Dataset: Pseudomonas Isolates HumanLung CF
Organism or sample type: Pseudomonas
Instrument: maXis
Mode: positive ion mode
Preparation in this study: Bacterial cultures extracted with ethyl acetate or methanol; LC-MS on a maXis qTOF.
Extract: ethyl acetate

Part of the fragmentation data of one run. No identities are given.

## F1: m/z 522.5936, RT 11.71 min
dominant [over 50%] | 270.2808, 271.2830, 271.3181, 375.1879, 439.1775, 474.7737, 485.2878, 490.8083, 517.4211, 520.3226
intermediate [10 to 50%] | 204.9883, 226.9542, 257.2719, 261.1285, 298.3408, 320.1273, 322.9708, 329.9374, 333.3977, 341.3606, 352.3505, 374.1597, 388.8503, 453.2182, 455.3234, 464.2634, 466.2289, 478.3309, 478.3875, 483.3437, 491.6020

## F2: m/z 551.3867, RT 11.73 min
dominant [over 50%] | 270.2755, 298.3132, 311.2949, 481.2583
intermediate [10 to 50%] | 67.9711, 215.0897, 219.1396, 228.1425, 253.1874, 271.2767, 274.1206, 283.2599, 299.1797, 312.0377, 312.3048, 330.7255, 333.1650, 334.2663, 356.4178, 378.3699, 388.4207, 416.2603, 465.2444, 482.2640, 483.3084, 503.2452, 508.6142, 519.8358, 540.2319, 548.8441, 549.3388, 549.4664

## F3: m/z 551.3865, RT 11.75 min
dominant [over 50%] | 270.2806, 283.2639, 311.2923, 481.2608
intermediate [10 to 50%] | 76.8749, 88.0728, 127.9059, 133.0923, 155.0640, 168.0084, 186.0838, 200.9492, 219.1781, 225.2222, 271.2813, 287.1487, 298.3130, 310.9073, 312.2946, 317.3179, 386.8111, 465.2373, 467.1532, 468.2892, 472.6608, 481.3346, 482.2587, 485.2617, 497.3093, 497.3493, 500.6782, 504.2505, 505.2607, 537.4014, 549.0079, 549.3121

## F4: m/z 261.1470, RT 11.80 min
dominant [over 50%] | 175.0612, 259.0749, 259.1133
intermediate [10 to 50%] | 56.0344, 59.0007, 59.9489, 81.9753, 82.0456, 104.9579, 122.0934, 127.0406, 130.8678, 132.0403, 140.9724, 147.0750, 151.9747, 157.0593, 159.0679, 162.0579, 162.9989, 163.1285, 199.1728, 206.0430, 206.0801, 217.7834, 235.8909, 244.1731, 246.1887, 251.7761, 256.9202, 258.1027, 259.1484

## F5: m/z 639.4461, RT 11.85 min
dominant [over 50%] | 227.9568, 391.2105, 569.3181, 570.3189, 636.9252
intermediate [10 to 50%] | 108.0795, 129.9877, 135.0020, 158.9648, 171.0655, 182.9705, 213.1090, 226.9545, 234.9456, 266.9644, 267.1985, 278.1912, 310.3186, 311.2907, 359.2149, 400.7478, 413.2101, 481.2603, 503.8892, 504.9661, 506.3889, 573.3268, 587.3315, 594.8435, 615.4133, 635.4662, 636.4322, 636.5508, 637.2886, 637.3436, 637.4968

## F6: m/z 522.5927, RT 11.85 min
dominant [over 50%] | 522.5963
intermediate [10 to 50%] | 158.9633, 185.0432, 188.1005, 206.7814, 231.0922, 251.0240, 256.2677, 270.2878, 283.1711, 288.1951, 291.2837, 298.3000, 321.0683, 326.3303, 385.1776, 385.2362, 394.0529, 455.2501, 455.2859, 474.1808, 474.9783, 511.6857, 519.3221, 519.4332, 520.3330, 520.5312, 521.0897

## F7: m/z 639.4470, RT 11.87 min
dominant [over 50%] | 569.3141, 637.3612
intermediate [10 to 50%] | 108.0815, 115.0834, 122.0970, 148.0133, 158.9666, 177.1187, 185.0539, 205.0596, 223.0597, 226.9490, 283.2642, 285.2706, 299.1458, 301.2244, 310.3114, 311.3145, 336.1537, 341.3094, 347.1714, 358.9808, 436.9833, 438.7944, 467.2738, 538.9386, 553.2959, 555.1226, 570.3191, 574.1603, 574.3320, 586.2900, 595.3430, 635.8757, 637.4152, 637.5141

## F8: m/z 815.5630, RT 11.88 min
dominant [over 50%] | 270.9775, 813.5054
intermediate [10 to 50%] | 121.1000, 135.0042, 135.1175, 153.1253, 197.0760, 198.9715, 226.9451, 267.9598, 294.9486, 299.1939, 321.2463, 339.2908, 354.2244, 385.1734, 400.1623, 406.9528, 420.8808, 447.9143, 510.2147, 550.4822, 567.2969, 575.5030, 575.6440, 611.8446, 613.4304, 671.5212, 676.4644, 677.5930, 681.4153, 710.4756, 731.8468, 760.5056, 811.6770, 813.5677

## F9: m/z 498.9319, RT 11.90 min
dominant [over 50%] | 226.9526
intermediate [10 to 50%] | 158.9647, 294.9344, 295.9676, 362.9275, 430.9171, 431.8287, 455.3170, 463.2654, 485.3479, 496.5731
minor [up to 10%] | 80.0559, 159.9631, 175.0172, 176.9757, 201.0480, 223.2499, 227.9512, 260.1661, 261.1608, 262.1907, 288.1877, 298.0249, 317.2293, 339.1441, 360.1012, 363.9281, 386.8620, 401.2175, 418.1138, 456.3024, 466.5041, 496.2760, 497.2632, 497.3095

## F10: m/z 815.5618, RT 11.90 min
dominant [over 50%] | 146.0855, 220.1099, 226.9498, 270.9841, 575.4991, 813.4986
intermediate [10 to 50%] | 141.1289, 155.0095, 158.9634, 176.9889, 179.9926, 227.9565, 247.2396, 248.0358, 263.1193, 280.9954, 292.9598, 311.2618, 381.3212, 420.3135, 445.2485, 457.4171, 531.2575, 540.8978, 542.9217, 559.2787, 678.9114, 704.5746, 726.3240, 746.4783, 751.5150, 769.4671, 798.6414, 812.5742

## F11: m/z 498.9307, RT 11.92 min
dominant [over 50%] | 226.9533
intermediate [10 to 50%] | 158.9651, 362.9265
minor [up to 10%] | 226.7837, 227.9531, 260.1588, 294.9401, 294.9898, 305.9390, 359.2110, 363.9333, 455.3130, 458.9448, 463.2802, 463.7771, 485.3448, 496.3164, 496.8440, 497.2550, 497.3713

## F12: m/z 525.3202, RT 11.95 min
dominant [over 50%] | 522.5627, 523.5662
intermediate [10 to 50%] | 65.0139, 184.8864, 217.0775, 227.1930, 252.8842, 259.0818, 260.1654, 279.9496, 298.3068, 354.3372, 359.1359, 366.7849, 454.2236, 455.2603, 455.3055, 455.3352, 480.5139, 481.5231, 482.5183, 482.8112, 486.1965, 518.8351, 520.8447, 521.3034, 522.3188, 522.3942, 522.8627, 523.2085, 523.2796, 523.3073, 523.4272
minor [up to 10%] | 481.3864

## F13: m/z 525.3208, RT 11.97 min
dominant [over 50%] | 522.5589
intermediate [10 to 50%] | 63.0936, 133.0834, 139.0709, 153.1281, 226.9488, 254.1452, 255.2279, 257.1067, 260.1688, 270.2779, 270.3039, 271.2861, 283.2651, 284.3008, 289.2332, 320.8726, 325.0631, 340.3550, 354.0134, 368.3300, 377.2419, 389.0338, 441.1656, 442.1649, 455.3105, 480.5135, 481.5135, 482.5218, 508.7786, 521.1402, 522.2535, 522.2945, 523.2858, 523.5677, 523.6031

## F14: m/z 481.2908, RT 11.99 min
dominant [over 50%] | 129.9888, 155.1531, 209.0474, 229.2348, 256.2695, 266.1583, 279.0475, 365.3489, 412.8374, 441.2954, 441.3942, 474.8083, 478.2437, 478.4851, 479.2621
intermediate [10 to 50%] | 101.1271, 102.0877, 127.1509, 142.1730, 336.7920, 397.1467, 415.0151, 416.0980, 417.9385, 425.0171, 441.7161, 442.2953, 447.1225, 451.0521, 467.2733, 478.7834, 479.4561, 479.5702

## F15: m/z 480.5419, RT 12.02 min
dominant [over 50%] | 256.2644, 477.4803
intermediate [10 to 50%] | 68.9654, 143.1161, 149.1259, 155.0388, 173.0796, 186.8031, 228.2203, 235.0575, 242.2774, 257.9483, 290.1223, 309.9775, 310.2963, 325.0471, 345.6705, 380.9705, 409.6732, 411.9395, 413.3096, 433.3420, 441.2969, 446.7724, 477.2859, 477.3512, 478.2419, 478.2845, 478.3306, 478.4959

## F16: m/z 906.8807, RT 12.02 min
dominant [over 50%] | 226.9503
intermediate [10 to 50%] | 362.9298, 430.9157, 498.8951, 566.8901, 634.8802, 702.8638, 770.8600, 902.7226, 903.5668, 903.7272, 904.5635, 904.7394
minor [up to 10%] | 114.0162, 158.9613, 186.8249, 197.9731, 239.0920, 256.9586, 281.0545, 297.1008, 301.1163, 432.9113, 458.0373, 466.0001, 473.3907, 499.3643, 537.9166, 625.5158, 684.8295, 774.5008, 839.7155, 900.0892, 902.6412, 902.8365, 903.1127

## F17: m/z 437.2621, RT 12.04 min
dominant [over 50%] | 120.9925, 135.0016, 145.9603, 162.9941, 177.1157, 197.9760, 242.9936, 246.1174, 266.7231, 291.9318, 301.0097, 304.9636, 308.1591, 339.1435, 361.1131, 381.3400, 392.1387, 417.2267, 424.8896, 434.2003, 434.3703, 435.2066

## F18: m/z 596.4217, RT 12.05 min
dominant [over 50%] | 226.9479, 525.2822, 593.3791
intermediate [10 to 50%] | 158.9650, 171.0676, 183.0938, 215.0909, 227.1278, 227.9501, 257.1472, 275.1591, 283.2540, 294.9378, 309.9884, 320.8678, 331.1850, 382.9502, 459.8877, 460.9244, 465.0434, 469.2318, 469.2619, 509.2520, 525.3315, 526.2811, 527.2952, 527.3381, 547.2782, 550.6211, 555.4309, 555.4778, 558.5554, 565.0754, 567.4521, 594.3695, 594.4692

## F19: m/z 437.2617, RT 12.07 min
dominant [over 50%] | 116.0843, 141.1595, 158.9781, 165.0148, 224.1841, 265.9539, 268.1355, 286.9968, 311.3002, 337.9688, 338.3419, 371.1620, 394.4236, 401.8512, 435.2272

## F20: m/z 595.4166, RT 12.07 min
dominant [over 50%] | 226.9516, 525.2863, 593.5032
intermediate [10 to 50%] | 164.8819, 185.1106, 186.0921, 217.1063, 230.1092, 259.1167, 311.1984, 311.3177, 312.3472, 325.0622, 342.3317, 343.7615, 349.1832, 371.1676, 427.0499, 436.1514, 454.8800, 461.1862, 462.8840, 463.2822, 484.1444, 485.1387, 509.2754, 522.5021, 523.3348, 523.5806, 526.2871, 527.2997, 584.4650, 586.7953, 592.3799, 592.4284, 593.3559

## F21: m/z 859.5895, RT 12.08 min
dominant [over 50%] | 226.9494, 257.0986, 857.5346
intermediate [10 to 50%] | 197.9734, 198.9713, 209.0388, 227.9954, 258.0927, 265.9603, 270.0054, 301.1447, 315.2548, 362.9308, 430.9130, 441.3022, 449.1948, 455.3172, 458.2385, 469.9350, 477.0176, 499.9213, 508.1535, 510.8795, 564.3101, 584.3351, 605.9037, 609.3220, 630.2084, 690.1155, 724.9354, 761.6551, 816.5128, 855.6937, 856.7314, 856.9105, 857.2157

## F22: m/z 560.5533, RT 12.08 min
dominant [over 50%] | 557.3287
intermediate [10 to 50%] | 129.9866, 213.0796, 216.9216, 219.2280, 265.9636, 307.1543, 310.2760, 333.1107, 336.9271, 344.2301, 354.9396, 372.2296, 376.4414, 386.3610, 423.9022, 446.1681, 469.2710, 486.4235, 497.9570, 499.6767, 503.3793, 515.3102, 521.7657, 545.5353, 548.3597, 557.4355, 557.4918, 558.3569

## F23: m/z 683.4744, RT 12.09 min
dominant [over 50%] | 109.0995, 136.0071, 137.0509, 158.9632, 172.9756, 178.1131, 209.0391, 226.9524, 231.0824, 247.1397, 264.1048, 311.3006, 339.3606, 361.0460, 372.9604, 374.8686, 382.3479, 419.1929, 425.0054, 437.3038, 495.2657, 503.8310, 523.5040, 535.3192, 549.3160, 556.8774, 617.4929, 618.5216, 619.4175, 637.3870, 663.4574, 665.1539, 679.5887, 680.4499, 681.4385, 681.6077

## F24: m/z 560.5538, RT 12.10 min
dominant [over 50%] | 143.0286, 152.9851, 183.1804, 202.9880, 209.1139, 218.9221, 226.9545, 239.0959, 281.2958, 285.9937, 309.3170, 314.9092, 336.6647, 337.6804, 420.9014, 427.0999, 438.3696, 471.2046, 491.2229, 492.3264, 515.3059, 558.4811, 558.5551
intermediate [10 to 50%] | 158.9719, 327.2185, 393.2179, 539.3500

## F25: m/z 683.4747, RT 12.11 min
dominant [over 50%] | 158.9684, 467.3777, 681.3828
intermediate [10 to 50%] | 122.1050, 129.9914, 171.1358, 177.1613, 200.9552, 244.1402, 249.1803, 265.0208, 298.3002, 375.2388, 381.2247, 400.9871, 439.2118, 450.6983, 549.4704, 553.3295, 568.8863, 597.3343, 601.2030, 611.4075, 612.3180, 613.4854, 616.3420, 663.4451, 664.3902, 679.3818, 679.5789, 680.6737, 680.7308, 680.7827, 681.4292, 681.4681, 681.5519

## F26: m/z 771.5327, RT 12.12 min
dominant [over 50%] | 226.9528
intermediate [10 to 50%] | 47.0663, 108.0808, 158.9622, 160.9715, 188.1361, 201.9775, 225.0106, 227.9558, 232.9100, 243.9692, 265.2541, 288.1932, 337.0813, 339.2899, 362.9271, 386.9879, 430.9170, 431.9122, 432.9299, 456.8564, 469.9232, 496.7912, 498.9011, 566.8942, 600.3740, 634.8761, 639.1016, 641.4778, 702.8887, 767.5642, 769.4818, 769.6270
minor [up to 10%] | 311.9999, 327.2224, 416.0625

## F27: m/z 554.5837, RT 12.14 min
dominant [over 50%] | 270.2792, 311.2943, 551.3526, 552.3619
intermediate [10 to 50%] | 106.0825, 129.9891, 135.0043, 166.0980, 183.8247, 206.0611, 227.9568, 245.9933, 253.0329, 271.2833, 272.1319, 277.7070, 283.2643, 284.2603, 288.2918, 298.3108, 304.1392, 310.8762, 312.2946, 334.2416, 352.8975, 361.1407, 373.1181, 400.9750, 415.0362, 469.2030, 481.1643, 510.0534, 511.8973, 525.2446, 551.6033, 551.8267

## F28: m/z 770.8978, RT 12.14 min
dominant [over 50%] | 226.9508
intermediate [10 to 50%] | 158.9642, 195.0000, 220.1751, 294.9358, 336.2780, 362.9285, 430.9142, 498.9003, 566.8918, 567.8907, 633.7609, 634.8746, 702.8676, 766.5513, 767.4782, 767.5323, 768.4980
minor [up to 10%] | 121.9885, 162.1296, 175.1412, 225.2045, 227.9523, 265.9608, 267.9731, 300.0586, 359.2036, 380.9216, 415.2592, 499.8734, 508.5089, 552.5016, 567.2642, 575.5156, 577.5220, 703.3878

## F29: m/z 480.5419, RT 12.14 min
dominant [over 50%] | 441.3047, 442.2993, 477.3124, 477.4893
intermediate [10 to 50%] | 126.0989, 135.1176, 172.1706, 228.2453, 235.0554, 256.1821, 256.2602, 287.1288, 295.2052, 342.0637, 345.6830, 347.0049, 350.2777, 361.3448, 372.2808, 434.2140, 441.3616, 443.2990, 460.2774, 463.8485, 477.3706, 478.2143, 478.2937, 478.3581, 478.4860

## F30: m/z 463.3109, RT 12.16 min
dominant [over 50%] | 149.0221, 393.2106
intermediate [10 to 50%] | 68.9409, 150.0244, 158.9645, 199.0923, 210.1135, 217.0744, 226.9504, 256.9692, 259.1234, 270.9778, 275.1664, 325.0735, 337.1579, 382.1535, 394.2133, 415.1902, 417.3823, 419.3137, 460.1408, 460.2603, 460.3200, 461.1816, 461.2881

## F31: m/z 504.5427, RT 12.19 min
dominant [over 50%] | 437.2371
intermediate [10 to 50%] | 134.0928, 166.1033, 193.0859, 226.9547, 233.0679, 271.1648, 275.7874, 288.9998, 307.1656, 317.0952, 319.1321, 322.8643, 353.0277, 353.2408, 362.3480, 363.1817, 392.1953, 407.2064, 421.2722, 435.2265, 435.2680, 438.2367, 439.2495, 462.1920, 480.2617, 488.8060, 501.2670, 501.3010, 501.3408, 501.4184, 502.4899

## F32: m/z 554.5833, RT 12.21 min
dominant [over 50%] | 270.2788, 311.2963, 551.3525, 552.3600
intermediate [10 to 50%] | 95.0877, 97.1001, 141.1619, 154.1536, 169.1088, 198.9770, 264.9232, 265.9617, 268.3344, 270.3112, 271.2831, 273.2092, 283.2648, 284.2666, 288.2859, 295.0821, 298.3066, 302.2299, 311.2586, 312.2955, 338.1372, 352.8737, 353.1017, 391.1589, 441.2607, 448.7777, 465.2587, 470.3667, 485.2573, 518.3449, 551.6368, 552.2292

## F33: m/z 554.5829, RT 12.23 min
dominant [over 50%] | 270.2794, 311.2954, 551.3552, 552.3553
intermediate [10 to 50%] | 122.0938, 128.9498, 156.0243, 158.9684, 160.9383, 209.0360, 241.0223, 257.0614, 271.2812, 280.1122, 283.2650, 284.9915, 286.2525, 298.3119, 312.2946, 313.3131, 352.9073, 403.6841, 407.1734, 452.2489, 465.1814, 485.1125, 487.2358, 498.9211, 508.5395, 508.7728, 509.5585, 551.6279, 552.2665, 552.4481, 552.5938, 552.6890

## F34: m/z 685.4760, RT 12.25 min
dominant [over 50%] | 683.4347
minor [up to 10%] | 135.0089, 137.0696, 148.9346, 151.0828, 180.0621, 183.1051, 226.9474, 240.7694, 265.9575, 270.9778, 271.0750, 311.2831, 362.9263, 430.9200, 433.3055, 435.7745, 473.5267, 487.3286, 549.4973, 594.0818, 599.2673, 613.3124, 618.5068, 620.5250, 667.7889, 668.1437, 670.7949, 682.4310, 683.5310

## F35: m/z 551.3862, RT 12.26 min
dominant [over 50%] | 270.2818, 311.2989
intermediate [10 to 50%] | 72.9252, 122.0952, 159.0812, 162.9768, 199.1007, 200.9579, 215.0856, 226.9512, 245.0953, 271.2776, 283.2576, 285.2909, 288.2930, 289.3073, 296.3296, 311.0129, 312.2984, 381.1545, 387.2459, 394.6613, 418.9241, 425.2229, 465.2686, 470.3369, 481.2629, 482.2686, 503.2523, 507.2577, 527.2069, 549.3294, 549.4824

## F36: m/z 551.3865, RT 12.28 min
dominant [over 50%] | 270.2797, 311.2949, 481.2672, 549.3480
intermediate [10 to 50%] | 127.0367, 133.0855, 147.9989, 155.0692, 200.1014, 213.8852, 218.0722, 242.2504, 265.1049, 271.2860, 283.2578, 286.1855, 289.1314, 298.3069, 298.3461, 311.2586, 312.2949, 323.2001, 372.0887, 381.1584, 401.9436, 477.9749, 478.4926, 481.3126, 482.2691, 500.9325, 519.3289, 549.3742, 549.4561, 549.5306

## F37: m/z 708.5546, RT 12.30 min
dominant [over 50%] | 495.2671, 663.4550
intermediate [10 to 50%] | 439.2018, 496.2669, 551.3279, 552.3319, 607.3899, 664.4575, 665.4565
minor [up to 10%] | 440.2057, 497.2683, 608.3978

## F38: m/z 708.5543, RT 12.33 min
dominant [over 50%] | 495.2661, 663.4545
intermediate [10 to 50%] | 439.2029, 496.2687, 551.3288, 552.3329, 607.3901, 664.4573
minor [up to 10%] | 383.1396, 440.2070, 497.2716, 553.3379, 608.3912, 665.4608

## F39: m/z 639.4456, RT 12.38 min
dominant [over 50%] | 158.9628, 226.9491, 311.2932, 371.2251, 427.2390, 469.9264, 482.1852, 507.2390, 516.3444, 551.3315, 569.3070, 584.4025, 622.4061, 633.7245, 637.5488
intermediate [10 to 50%] | 170.0881, 232.9806, 255.2399, 271.1608, 362.9284, 376.2021, 432.9171, 436.9247, 439.1983, 451.9484, 473.2316, 509.2933, 511.0864, 541.1435, 560.5212, 572.3448, 591.3006, 605.5413, 634.8887, 636.1611, 637.4454

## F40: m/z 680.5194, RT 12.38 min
dominant [over 50%] | 495.2656, 663.4537, 664.4545
intermediate [10 to 50%] | 383.1422, 439.2017, 496.2666, 551.3274, 665.4554
minor [up to 10%] | 107.9697, 108.0090, 171.0600, 221.0795, 225.0429, 226.9475, 247.2050, 289.2392, 327.0885, 402.0706, 406.9524, 440.2047, 442.6617, 484.0919, 497.2742, 552.3341, 553.3184, 607.3915, 608.3864, 635.1227, 643.3864, 643.4380, 644.3940, 663.5738, 663.6158, 677.4537, 678.4632
